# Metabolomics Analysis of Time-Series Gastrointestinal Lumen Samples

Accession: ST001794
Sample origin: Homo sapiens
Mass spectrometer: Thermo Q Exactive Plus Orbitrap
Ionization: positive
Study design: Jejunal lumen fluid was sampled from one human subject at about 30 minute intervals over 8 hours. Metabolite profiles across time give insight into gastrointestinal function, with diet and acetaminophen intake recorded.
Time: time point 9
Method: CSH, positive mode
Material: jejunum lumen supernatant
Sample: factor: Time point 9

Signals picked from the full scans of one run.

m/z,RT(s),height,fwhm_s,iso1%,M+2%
279.3058,198,4.9e5,2,-,-
395.2160,198,4.5e5,4,17,-
336.2523,198,4.0e5,4,13,-
402.3957,198,3.2e5,3,26,-
318.2419,198,2.8e5,4,-,-
447.3471,198,2.6e5,6,21,-
655.4895,198,2.2e5,3,54,-
343.2026,198,2.2e5,3,-,-
544.4232,198,1.4e5,2,-,-
351.2523,198,1.3e5,2,-,-
407.1719,198,1.2e5,4,-,-
164.9212,198,1.2e5,4,-,-
142.9486,198,1.1e5,4,-,-
184.9864,198,1.0e5,3,-,-
489.3148,199,6.9e5,2,34,-
389.1991,199,5.2e5,4,-,-
549.3786,199,4.8e5,5,33,-
407.3147,199,3.8e5,2,-,-
975.7828,199,3.5e5,2,-,-
511.2971,199,3.2e5,2,-,-
494.3630,199,2.5e5,2,-,-
391.3160,199,2.0e5,9,-,-
721.5615,199,2.0e5,2,-,-
518.3237,199,1.3e5,2,-,-
496.3417,199,1.2e5,3,-,-
401.3752,199,1.1e5,2,-,-
572.3644,199,1.1e5,2,-,-
152.9478,199,1.1e5,4,-,-
295.3009,199,3.3e5,2,-,-
457.1869,199,2.7e5,2,-,-
576.4203,199,2.3e5,2,-,-
376.3437,199,2.3e5,3,-,-
693.4393,199,1.8e5,2,-,-
397.2732,199,1.8e5,2,-,-
359.3171,199,1.6e5,2,-,-
196.1800,199,1.5e5,10,-,-
281.2682,199,1.2e5,5,-,-
170.1181,199,1.0e5,6,-,-
214.0303,200,5.0e5,6,-,-
534.3727,200,2.3e5,2,-,-
242.1218,200,2.3e5,12,-,-
346.3119,200,1.4e5,2,-,-
400.3803,200,1.2e5,2,-,-
302.3068,200,1.2e5,3,-,-
343.3333,200,2.2e5,10,-,-
153.1392,200,1.5e5,11,-,-
196.1600,200,1.4e5,10,-,-
596.4184,200,1.3e5,2,-,-
142.1596,200,1.2e5,3,-,-
159.0272,200,1.2e5,17,-,-
439.3535,200,1.1e5,2,-,-
359.3286,200,1.0e5,3,-,-
141.1392,200,1.0e5,9,-,-
341.3177,201,1.6e5,8,-,-
315.2114,201,1.2e5,5,-,-
144.1753,201,1.1e5,3,-,-
381.3855,202,2.0e5,2,-,-
459.4174,202,1.7e5,2,-,-
628.1977,202,3.0e5,2,55,45
358.3092,202,1.9e5,2,-,-
122.0969,202,1.1e5,4,-,-
214.0643,203,1.7e5,9,-,-
128.9541,203,1.0e5,2,-,-
407.3148,203,5.2e5,2,29,-
907.5127,203,1.0e5,6,-,-
926.5270,204,1.9e5,7,-,-
196.1621,204,1.6e5,8,-,-
135.1021,205,6.9e5,18,-,-
947.5060,205,1.6e5,6,-,-
423.3316,205,1.4e5,3,-,-
164.9308,205,1.2e5,11,-,-
297.2915,205,1.1e5,7,-,-
138.0920,205,1.1e5,6,-,-
440.4480,205,1.3e5,2,-,-
412.4166,205,1.3e5,2,-,-
925.5244,205,4.7e5,6,-,-
507.3673,205,1.2e5,2,-,-
214.1446,206,4.1e5,3,-,-
703.5101,206,1.7e5,2,-,-
196.1203,206,1.1e5,6,-,-
350.3067,206,5.8e5,2,29,-
198.1968,206,1.2e5,5,-,-
488.8744,206,1.2e5,5,-,-
214.0337,207,6.4e5,7,-,-
701.6218,207,2.6e5,2,37,-
424.8984,207,1.4e5,8,-,-
214.1131,207,1.3e5,5,-,-
681.4970,207,2.3e5,2,-,-
969.4874,207,1.6e5,5,-,-
472.4378,207,1.2e5,3,-,-
659.4846,208,1.8e5,3,107,-
459.4177,208,1.4e5,2,-,-
298.2753,208,1.1e5,3,-,-
214.1484,208,5.9e5,6,8,-
556.4595,208,4.7e5,3,34,-
142.9968,208,2.6e5,74,-,-
528.4281,209,5.0e5,4,41,-
637.4711,209,2.2e5,2,-,-
214.0313,209,6.7e5,4,-,-
481.2555,210,5.3e5,3,18,-
819.5211,210,4.0e5,3,53,-
454.2945,210,2.8e5,2,-,-
549.2434,210,2.4e5,2,-,-
471.2269,210,2.2e5,2,-,-
214.1095,210,1.9e5,6,-,-
123.1018,210,1.4e5,3,-,-
261.1497,210,4.8e5,2,-,-
209.0816,210,4.0e5,2,-,-
191.0711,210,2.5e5,3,-,-
123.0992,210,2.5e5,3,-,-
140.9979,210,1.3e5,9,-,-
200.8834,210,1.2e5,2,-,-
449.3389,211,5.7e5,7,40,-
637.3718,211,2.4e5,2,-,-
571.4316,211,1.1e5,2,-,-
615.3891,212,1.8e5,2,-,-
297.2914,212,1.7e5,1,-,-
444.4066,212,3.5e5,2,-,-
259.1916,212,2.7e5,2,-,-
549.4187,212,2.6e5,1,-,-
409.2728,212,2.4e5,2,-,-
214.1164,212,1.4e5,6,-,-
431.2399,212,1.3e5,5,-,-
430.9154,213,3.6e5,24,-,-
402.3592,213,1.5e5,2,-,-
527.4048,213,1.4e5,2,-,-
214.1454,214,5.8e5,3,-,-
447.4326,214,5.5e5,2,36,-
405.3854,214,4.5e5,2,-,-
461.4483,214,4.4e5,2,-,-
213.2285,214,1.5e5,7,-,-
658.4444,214,1.8e5,2,28,-
395.3149,215,2.4e5,2,-,-
214.0644,215,1.8e5,4,-,-
346.8823,215,1.3e5,12,-,-
488.8745,215,1.2e5,12,-,-
138.0919,215,1.1e5,3,-,-
214.1062,215,4.0e5,7,-,-
478.1799,215,3.4e5,2,34,-
371.1026,215,1.1e5,2,-,-
196.1207,215,1.0e5,9,-,-
490.4275,216,1.6e5,3,50,-
196.1599,216,1.5e5,9,-,-
540.8917,216,1.5e5,12,-,-
124.0874,216,1.1e5,8,-,-
481.3671,216,1.1e5,2,-,-
135.1021,217,5.6e5,4,8,-
198.1965,217,1.4e5,3,-,-
422.8835,217,1.2e5,3,-,-
488.4485,217,1.6e5,2,-,-
449.3242,218,1.6e5,3,-,-
159.0272,218,1.3e5,12,-,-
466.8869,218,1.4e5,12,-,-
398.8990,218,1.3e5,9,-,-
424.8984,219,1.7e5,12,-,-
214.1485,220,6.2e5,7,-,-
130.1617,220,1.2e5,11,-,-
122.0969,220,1.0e5,6,-,-
214.1130,220,1.9e5,11,-,-
538.1467,220,1.3e5,2,35,-
214.0644,220,1.1e5,5,-,-
278.8944,221,2.0e5,11,-,-
472.9039,221,1.8e5,12,-,-
414.8699,221,1.3e5,2,-,-
198.1963,221,1.2e5,3,-,-
407.3512,221,6.5e5,3,20,-
955.5948,221,1.3e5,2,-,-
597.4149,221,1.2e5,2,-,-
750.6034,221,1.1e5,14,-,-
135.1021,221,6.2e5,13,-,-
430.4271,221,5.3e5,2,28,-
534.8746,222,1.3e5,3,-,-
196.1620,222,1.2e5,9,-,-
252.0467,222,1.1e5,7,-,-
214.1061,222,3.8e5,6,-,-
214.0713,222,3.1e5,25,-,-
356.9108,222,2.3e5,13,-,-
225.2101,222,1.7e5,12,-,-
211.1945,222,1.0e5,2,-,-
312.3275,223,3.3e5,3,-,-
781.5791,223,2.1e5,3,-,-
239.2257,223,1.0e5,2,-,-
341.3176,224,2.4e5,3,-,-
301.1956,224,1.6e5,33,-,-
451.3629,224,1.4e5,7,-,-
481.2553,224,1.2e5,2,-,-
381.2997,224,1.2e5,4,-,-
336.2523,224,3.0e5,4,-,-
534.3728,224,2.6e5,2,50,-
158.9647,224,2.6e5,61,-,-
298.2754,224,1.5e5,6,-,-
167.0348,224,1.5e5,4,-,-
486.4327,224,1.4e5,3,-,-
121.0289,224,1.4e5,7,-,-
527.1900,224,1.3e5,2,-,-
352.2474,224,1.1e5,5,-,-
489.3149,225,6.2e5,2,-,-
131.1629,225,5.5e5,15,-,-
504.3620,225,3.7e5,3,34,-
560.4246,225,3.4e5,2,-,-
320.2573,225,3.2e5,15,-,-
459.3041,225,3.1e5,2,20,-
576.4203,225,3.1e5,3,-,-
590.4356,225,2.8e5,2,44,-
210.1108,225,2.6e5,3,-,-
506.3416,225,2.3e5,2,-,-
241.1745,225,2.1e5,8,-,-
196.1810,225,1.7e5,12,-,-
391.3159,225,1.6e5,6,-,-
294.2441,225,1.5e5,6,-,-
140.0688,225,6.3e5,3,-,-
476.3307,225,4.6e5,2,42,-
546.4095,225,3.6e5,2,43,-
321.3164,225,3.4e5,2,-,-
441.3745,225,2.7e5,2,-,-
396.3963,225,2.0e5,3,-,-
459.2025,225,1.6e5,3,-,-
405.3018,225,1.2e5,2,-,-
196.0954,225,1.2e5,2,-,-
275.2786,225,1.1e5,5,-,-
281.2682,225,1.1e5,4,-,-
218.1522,225,1.0e5,6,-,-
439.4636,226,3.8e5,3,31,-
425.4482,226,3.3e5,3,18,-
376.2991,226,2.8e5,4,-,-
355.3697,226,2.1e5,2,-,-
214.0678,226,1.9e5,7,-,-
411.4329,226,1.5e5,3,-,-
142.1596,226,1.2e5,5,-,-
372.3208,226,1.1e5,5,-,-
152.9478,226,1.1e5,6,-,-
214.1096,226,2.7e5,11,-,-
702.2163,226,2.5e5,2,55,43
350.2556,226,2.1e5,9,-,-
315.2114,226,1.5e5,7,-,-
214.1175,226,1.5e5,3,-,-
198.1967,226,1.3e5,6,-,-
297.2631,226,1.2e5,7,-,-
359.3283,227,1.3e5,7,-,-
230.1414,227,1.1e5,4,-,-
125.9867,227,1.0e5,4,-,-
142.0044,227,3.6e5,9,-,-
164.9307,227,1.3e5,5,-,-
196.2202,228,1.1e5,12,-,-
419.3509,228,4.9e5,3,27,-
319.3371,228,2.0e5,3,-,-
196.1797,228,1.7e5,15,-,-
764.5521,228,1.6e5,2,-,-
808.5170,228,1.1e5,2,-,-
451.3416,228,1.1e5,2,-,-
460.2713,228,1.0e5,5,-,-
781.5795,228,2.6e5,3,59,34
198.1968,228,1.3e5,3,-,-
308.2084,228,1.2e5,2,-,-
164.1370,228,1.1e5,5,-,-
214.1130,228,1.0e5,3,-,-
259.1486,229,5.9e5,110,21,-
444.4066,229,1.7e5,3,-,-
374.3430,229,1.5e5,3,-,-
449.3392,230,3.3e5,10,-,-
992.7442,230,1.9e5,4,-,-
341.3178,230,1.7e5,7,-,-
430.2453,231,2.1e5,16,-,-
214.0375,231,1.9e5,2,-,-
803.5469,232,3.6e5,8,48,-
415.2741,232,2.7e5,33,-,-
997.6992,232,1.5e5,4,83,-
993.7470,232,1.1e5,4,-,-
196.1192,232,1.1e5,13,-,-
214.1505,232,4.7e5,2,-,-
135.1021,233,6.3e5,6,12,-
589.4512,233,1.8e5,3,44,-
186.2225,233,1.1e5,6,-,-
502.3464,233,3.6e5,3,26,-
603.4673,233,2.0e5,3,46,-
547.4048,233,1.7e5,3,-,-
214.9579,233,1.4e5,8,-,-
214.1474,233,6.9e5,19,-,-
740.5253,233,3.9e5,4,43,-
1011.6215,233,1.5e5,2,-,-
158.0353,233,1.3e5,30,-,-
520.4382,234,4.4e5,10,32,-
442.3027,234,4.0e5,11,-,-
507.4258,234,2.1e5,6,-,-
297.2802,234,2.1e5,2,-,-
217.1057,234,1.6e5,7,-,-
366.3243,234,1.4e5,2,-,-
302.1417,234,1.1e5,4,-,-
214.0307,234,5.1e5,7,-,-
506.4225,235,5.8e5,11,-,-
457.2732,235,1.9e5,8,-,-
218.9207,235,1.7e5,45,-,-
831.5779,235,1.5e5,8,31,-
597.4153,235,1.1e5,5,-,-
141.1392,235,1.0e5,5,-,-
196.1809,236,1.8e5,16,-,-
197.1682,236,1.2e5,40,-,-
466.8870,237,1.5e5,23,-,-
466.3814,237,1.2e5,4,-,-
463.3549,237,1.3e5,7,-,-
410.8578,237,1.0e5,4,-,-
356.9109,237,2.9e5,32,-,-
214.1062,238,4.1e5,17,-,-
534.8749,238,1.7e5,10,-,-
135.1021,238,5.7e5,5,-,-
142.0044,238,3.3e5,11,-,-
196.1621,238,1.3e5,15,-,-
390.3381,238,1.0e5,4,-,-
214.0679,239,2.0e5,8,-,-
598.8504,239,1.1e5,8,-,-
142.9968,240,2.4e5,46,-,-
937.5836,240,1.7e5,2,61,-
198.1965,240,1.6e5,8,-,-
215.1059,240,1.4e5,27,-,-
214.0650,241,2.0e5,6,-,-
213.2285,241,1.5e5,7,-,-
220.9352,241,2.6e5,48,-,-
962.6769,242,3.9e5,3,65,-
424.8984,242,1.9e5,29,-,-
138.1283,242,1.4e5,15,-,-
433.3668,242,1.3e5,3,-,-
142.0044,242,3.3e5,11,-,-
302.1417,242,1.1e5,4,-,-
456.4435,243,1.1e5,3,-,-
485.3623,243,1.7e5,3,-,-
729.5808,243,1.2e5,3,31,-
214.1506,244,5.0e5,12,-,-
449.3393,244,2.3e5,8,24,-
239.2258,244,1.2e5,4,-,-
397.3825,244,1.1e5,4,-,-
360.3253,244,1.1e5,3,-,-
594.4752,244,1.1e5,1,-,-
140.9980,244,1.0e5,11,-,-
488.4483,244,2.3e5,3,34,-
466.3768,244,1.1e5,2,-,-
196.1206,244,1.0e5,17,-,-
214.1447,245,5.0e5,2,8,-
460.4169,245,2.6e5,3,31,-
214.1166,245,2.1e5,6,-,-
214.0679,245,2.0e5,2,-,-
433.4171,245,6.4e5,3,37,-
489.4801,245,5.6e5,3,38,-
716.5705,245,2.1e5,3,59,-
796.5269,245,1.7e5,2,-,-
196.1809,245,1.6e5,3,-,-
667.4183,245,1.2e5,3,-,-
698.5591,245,1.2e5,2,-,-
481.3785,246,1.2e5,2,-,-
738.5518,246,1.2e5,2,-,-
124.0875,246,1.0e5,10,-,-
552.1990,246,1.4e5,3,-,-
213.2293,246,1.3e5,2,-,-
553.1994,246,1.1e5,1,-,-
214.0370,247,3.1e5,4,-,-
420.8868,247,2.7e5,30,-,-
173.0793,248,1.1e5,14,-,-
352.8991,248,2.4e5,46,-,-
180.1602,248,1.5e5,24,-,-
196.1798,248,1.4e5,10,-,-
144.1753,248,1.3e5,11,-,-
398.8992,248,1.3e5,15,-,-
139.1235,249,6.4e5,46,-,-
288.9233,249,5.4e5,33,-,-
604.4514,249,4.3e5,3,49,-
140.0688,249,1.2e5,6,-,-
517.3466,249,3.8e5,3,38,-
618.4675,249,3.5e5,3,54,-
562.4049,249,3.4e5,3,36,-
472.9039,249,2.2e5,30,-,-
422.8837,249,1.0e5,3,-,-
716.5256,250,2.0e5,3,44,-
712.5539,250,1.6e5,3,-,-
713.5575,250,1.2e5,2,-,-
214.0305,251,4.4e5,6,-,-
159.0273,251,1.0e5,9,-,-
214.1132,252,2.1e5,1,-,-
196.1806,252,1.7e5,22,-,-
214.0645,252,1.2e5,4,-,-
215.1058,252,1.0e5,7,-,-
540.8916,252,1.9e5,14,-,-
414.8700,252,1.5e5,11,-,-
776.2355,252,1.5e5,3,70,50
258.1509,252,1.3e5,14,-,-
294.9402,253,2.0e5,47,-,-
488.8745,253,1.7e5,29,-,-
158.1910,253,1.1e5,6,-,-
214.1096,253,2.9e5,10,-,-
742.5406,253,1.0e5,3,-,-
198.1967,254,1.3e5,11,-,-
214.1166,254,1.1e5,6,-,-
142.0044,254,3.2e5,7,-,-
140.9975,254,1.1e5,3,-,-
225.2102,255,2.0e5,28,-,-
318.2418,255,2.0e5,41,-,-
214.0645,255,1.2e5,2,-,-
140.1270,255,1.0e5,4,-,-
252.0469,255,1.6e5,12,-,-
430.2453,255,1.6e5,14,-,-
608.8791,255,1.2e5,12,-,-
346.8823,256,1.6e5,29,-,-
